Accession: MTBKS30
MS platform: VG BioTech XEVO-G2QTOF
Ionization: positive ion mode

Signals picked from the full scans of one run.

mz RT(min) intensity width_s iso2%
128.971 13.41 2.1e2 11 -
154.986 13.42 2.7e2 3 -
199.984 13.42 2.2e2 4 -
241.881 13.42 1.2e2 4 -
96.962 13.43 4.1e2 6 -
145.931 13.43 3.0e2 8 -
114.967 13.43 1.9e2 3 -
303.884 13.43 1.6e2 9 -
193.929 13.43 1.5e2 4 -
112.955 13.46 2.1e2 3 -
169.980 13.47 2.0e2 4 -
161.970 13.47 2.0e2 13 -
126.956 13.47 1.7e2 4 -
263.862 13.47 1.3e2 4 -
142.963 13.48 3.9e2 7 -
157.998 13.48 1.4e2 5 -
117.933 13.49 3.2e2 10 -
145.935 13.49 1.8e2 3 -
96.965 13.49 1.5e2 5 -
154.962 13.53 2.0e2 6 -
171.988 13.54 2.1e2 3 -
156.961 13.54 1.8e2 4 -
184.960 13.54 1.7e2 4 -
183.992 13.54 1.2e2 12 -
136.954 13.55 2.0e2 4 -
131.932 13.55 1.7e2 2 -
154.993 13.55 1.4e2 3 -
171.994 13.56 1.7e2 4 -
186.985 13.57 2.2e2 2 -
182.956 13.57 1.6e2 2 -
184.990 13.58 2.8e2 4 -
97.971 13.58 2.5e2 11 -
275.887 13.58 1.9e2 3 -
146.935 13.58 3.1e2 3 -
158.005 13.58 2.0e2 4 -
154.988 13.59 2.0e2 2 -
276.894 13.59 2.0e2 3 -
193.925 13.59 1.7e2 4 -
184.984 13.60 4.1e2 7 -
100.930 13.61 1.3e2 6 -
147.928 13.61 1.5e2 3 -
136.949 13.62 2.7e2 7 -
161.967 13.62 1.9e2 17 -
154.967 13.63 3.1e2 7 -
128.971 13.63 1.6e2 5 -
142.967 13.63 1.6e2 7 -
130.007 13.63 1.4e2 4 -
258.893 13.66 1.4e2 5 -
186.977 13.66 1.4e2 8 -
258.883 13.66 2.7e2 6 -
187.965 13.66 2.2e2 7 -
202.950 13.66 1.7e2 2 -
149.929 13.67 1.7e2 5 -
116.943 13.68 1.3e2 2 -
107.951 13.69 4.6e2 13 -
117.935 13.69 4.0e2 19 -
156.965 13.69 2.3e2 7 -
106.993 13.69 1.7e2 2 -
235.871 13.69 1.4e2 3 -
182.962 13.70 3.0e2 2 -
187.958 13.70 1.7e2 11 -
107.947 13.72 2.5e2 2 -
145.954 13.73 2.2e2 2 -
119.943 13.73 1.4e2 4 -
182.955 13.73 1.3e2 6 -
114.974 13.73 1.2e2 3 -
100.933 13.74 1.7e2 2 -
140.998 13.74 1.5e2 6 -
130.009 13.74 1.2e2 3 -
184.989 13.75 2.5e2 3 -
147.932 13.75 1.2e2 2 -
156.965 13.75 1.7e2 7 -
100.929 13.76 1.2e2 5 -
146.931 13.78 2.8e2 5 -
117.929 13.78 2.1e2 4 -
258.884 13.78 2.0e2 7 -
136.957 13.81 1.8e2 4 -
186.985 13.81 1.4e2 4 -
200.977 13.81 1.3e2 4 -
263.869 13.81 1.3e2 5 -
96.956 13.81 1.3e2 5 -
163.965 13.81 1.3e2 3 -
89.938 13.82 1.8e2 6 -
158.004 13.82 1.7e2 6 -
182.992 13.83 4.1e2 4 -
107.945 13.83 2.3e2 2 -
106.989 13.83 1.2e2 3 -
184.980 13.83 1.8e2 3 -
154.963 13.83 1.7e2 2 -
114.967 13.85 1.6e2 2 -
117.932 13.86 3.6e2 6 -
116.948 13.86 1.8e2 2 -
235.869 13.86 1.7e2 12 -
223.063 13.86 1.5e2 3 -
90.946 13.86 1.2e2 2 -
136.955 13.88 3.4e2 4 -
164.946 13.88 3.0e2 2 -
154.963 13.88 1.9e2 2 -
156.968 13.88 1.9e2 4 -
154.969 13.89 1.6e2 5 -
116.945 13.89 1.4e2 1 -
246.862 13.89 1.4e2 6 -
263.866 13.90 2.4e2 5 -
156.964 13.90 2.1e2 7 -
100.931 13.91 3.0e2 4 -
187.961 13.92 2.0e2 4 -
100.927 13.93 1.4e2 7 -
145.955 13.95 1.6e2 5 -
184.981 13.97 2.7e2 4 -
161.967 13.97 2.3e2 3 -
146.927 13.98 1.2e2 6 -
191.933 13.99 1.3e2 5 -
163.936 14.00 3.0e2 3 -
154.964 14.01 2.2e2 3 -
136.951 14.02 4.3e2 8 -
164.945 14.02 2.8e2 2 -
139.967 14.02 2.8e2 3 -
187.957 14.02 1.4e2 4 -
172.977 14.02 1.3e2 6 -
100.935 14.03 1.4e2 4 -
158.005 14.03 1.7e2 3 -
161.970 14.03 1.2e2 2 -
182.960 14.04 1.9e2 6 -
114.966 14.04 1.5e2 5 -
145.929 14.05 4.7e2 36 -
184.984 14.05 3.4e2 14 -
146.944 14.05 1.5e2 6 -
130.005 14.05 1.5e2 4 -
186.980 14.05 1.3e2 5 -
96.962 14.06 2.5e2 5 -
142.965 14.06 2.3e2 6 -
158.000 14.06 2.3e2 6 -
128.969 14.06 1.6e2 3 -
164.950 14.10 2.6e2 9 -
145.959 14.11 1.4e2 5 -
116.947 14.11 1.3e2 2 -
182.983 14.11 4.4e2 2 -
182.992 14.11 1.6e2 2 -
131.969 14.11 1.4e2 6 -
235.868 14.13 1.2e2 3 -
188.980 14.13 1.2e2 3 -
136.955 14.14 3.1e2 4 -
164.946 14.14 2.8e2 6 -
149.931 14.14 1.5e2 6 -
159.971 14.16 3.3e2 3 -
187.964 14.16 1.9e2 3 -
145.955 14.16 1.8e2 2 -
130.008 14.16 1.7e2 4 -
89.940 14.16 1.5e2 1 -
263.868 14.16 1.4e2 2 -
143.955 14.16 4.2e2 3 -
258.883 14.16 1.6e2 1 -
114.970 14.17 2.0e2 3 -
159.961 14.18 2.6e2 3 -
102.012 14.18 1.3e2 2 -
158.006 14.18 2.8e2 2 -
169.969 14.18 1.2e2 5 -
97.968 14.19 3.0e2 2 -
164.947 14.19 2.9e2 5 -
158.003 14.19 2.5e2 11 -
96.960 14.19 2.4e2 8 -
171.991 14.19 1.2e2 3 -
263.863 14.21 2.4e2 3 -
145.946 14.21 1.3e2 4 -
241.883 14.21 1.2e2 3 -
182.962 14.21 2.1e2 3 -
169.979 14.22 1.7e2 3 -
235.867 14.22 1.4e2 7 -
106.994 14.22 1.3e2 4 -
186.979 14.25 1.4e2 6 -
275.888 14.25 1.2e2 2 -
97.967 14.26 2.6e2 3 -
156.970 14.26 1.6e2 5 -
130.011 14.26 1.3e2 4 -
235.871 14.26 1.3e2 2 -
161.970 14.26 1.6e2 1 -
116.944 14.26 1.2e2 2 -
107.955 14.27 1.8e2 5 -
146.937 14.28 4.4e2 1 -
182.958 14.28 1.7e2 9 -
258.887 14.28 1.8e2 3 -
159.955 14.28 1.5e2 1 -
154.967 14.28 1.2e2 10 -
100.933 14.29 1.6e2 2 -
147.931 14.29 1.2e2 2 -
128.972 14.29 1.2e2 4 -
97.971 14.30 1.6e2 9 -
139.966 14.30 2.6e2 3 -
136.957 14.30 1.8e2 2 -
164.949 14.30 1.7e2 2 -
149.933 14.31 1.5e2 3 -
96.961 14.32 2.5e2 1 -
184.991 14.32 1.8e2 3 -
161.965 14.32 1.2e2 2 -
89.939 14.33 1.7e2 3 -
145.958 14.34 2.3e2 2 -
184.959 14.34 1.7e2 4 -
156.964 14.35 3.0e2 15 -
263.864 14.35 1.2e2 6 -
182.987 14.35 4.4e2 5 -
158.007 14.35 1.9e2 3 -
161.968 14.36 2.1e2 4 -
130.009 14.36 1.8e2 7 -
107.948 14.37 4.2e2 7 -
133.948 14.37 1.5e2 5 -
136.956 14.39 1.3e2 5 -
96.960 14.40 2.7e2 4 -
139.961 14.40 2.4e2 3 -
145.930 14.41 4.4e2 16 -
184.987 14.42 2.8e2 2 -
171.992 14.42 2.0e2 2 -
164.945 14.42 1.2e2 4 -
153.130 14.42 1.2e2 2 -
182.981 14.43 3.7e2 5 -
117.938 14.43 3.1e2 3 -
235.875 14.43 1.9e2 2 -
145.926 14.44 3.5e2 3 -
146.936 14.46 2.3e2 2 -
147.936 14.46 1.3e2 3 -
158.002 14.46 3.3e2 4 -
161.969 14.46 1.8e2 3 -
182.962 14.48 2.1e2 5 -
145.955 14.48 1.7e2 7 -
156.968 14.48 2.3e2 3 -
164.946 14.48 1.4e2 3 -
153.126 14.48 1.2e2 2 -
184.987 14.49 2.3e2 4 -
142.961 14.49 2.8e2 10 -
146.938 14.50 2.3e2 4 -
112.956 14.50 1.4e2 1 -
89.940 14.50 1.3e2 6 -
154.965 14.50 1.3e2 2 -
139.966 14.50 1.3e2 3 -
114.971 14.50 1.2e2 2 -
107.951 14.51 4.5e2 16 -
182.983 14.54 3.3e2 11 -
136.955 14.54 1.4e2 4 -
128.968 14.54 1.3e2 4 -
96.961 14.55 3.0e2 5 -
130.007 14.55 1.6e2 9 -
158.007 14.55 1.2e2 5 -
186.981 14.55 1.5e2 3 -
171.993 14.56 2.0e2 3 -
100.934 14.56 1.3e2 4 -
139.962 14.56 3.3e2 15 -
131.968 14.56 1.3e2 7 -
97.968 14.57 4.3e2 3 -
171.987 14.57 1.3e2 3 -
184.984 14.59 2.5e2 6 -
114.971 14.59 1.5e2 2 -
187.963 14.59 1.2e2 2 -
184.963 14.59 1.2e2 2 -
143.956 14.59 3.8e2 4 -
182.966 14.59 2.2e2 3 -
156.965 14.60 2.6e2 11 -
157.998 14.60 1.4e2 7 -
191.934 14.60 1.3e2 2 -
96.961 14.61 2.7e2 2 -
182.958 14.61 1.4e2 3 -
202.950 14.62 1.6e2 2 -
184.959 14.62 1.2e2 9 -
156.967 14.63 2.9e2 3 -
114.968 14.63 1.4e2 2 -
136.952 14.64 1.7e2 7 -
147.931 14.64 1.5e2 6 -
182.986 14.65 4.4e2 9 -
187.961 14.66 2.5e2 6 -
154.965 14.66 1.8e2 5 -
171.994 14.66 1.5e2 5 -
131.927 14.66 1.4e2 6 -
142.959 14.66 3.1e2 8 -
184.982 14.69 2.2e2 5 -
241.886 14.69 1.5e2 4 -
112.954 14.69 1.5e2 4 -
139.965 14.70 2.6e2 3 -
118.939 14.71 4.7e2 2 -
97.970 14.71 2.5e2 6 -
258.889 14.71 1.2e2 5 -
145.929 14.72 4.7e2 20 -
158.004 14.72 1.5e2 2 -
131.964 14.72 1.6e2 2 -
142.962 14.73 2.3e2 8 -
186.985 14.74 1.6e2 4 -
102.014 14.74 1.3e2 3 -
146.936 14.74 3.0e2 3 -
136.947 14.74 1.8e2 2 -
158.002 14.76 2.5e2 9 -
112.955 14.77 1.4e2 5 -
139.964 14.77 3.2e2 2 -
136.955 14.77 2.2e2 3 -
133.951 14.78 1.2e2 2 -
158.005 14.78 2.8e2 3 -
145.957 14.79 2.1e2 6 -
143.959 14.80 4.4e2 18 -
145.954 14.84 2.5e2 3 -
184.964 14.84 1.3e2 5 -
131.976 14.84 1.2e2 4 -
130.009 14.85 2.2e2 2 -
164.950 14.85 1.6e2 3 -
146.937 14.85 2.8e2 2 -
133.951 14.87 1.4e2 2 -
275.892 14.87 1.3e2 2 -
100.931 14.88 1.3e2 3 -
96.963 14.88 1.6e2 4 -
112.958 14.88 1.3e2 2 -
107.954 14.89 1.9e2 3 -
149.931 14.89 1.4e2 3 -
223.062 14.90 1.2e2 1 -
106.991 14.91 1.4e2 2 -
145.926 14.92 1.7e2 3 -
159.962 14.92 4.1e2 2 -
118.936 14.95 1.6e2 4 -
171.993 14.96 1.7e2 4 -
72.935 14.99 1.2e2 3 -
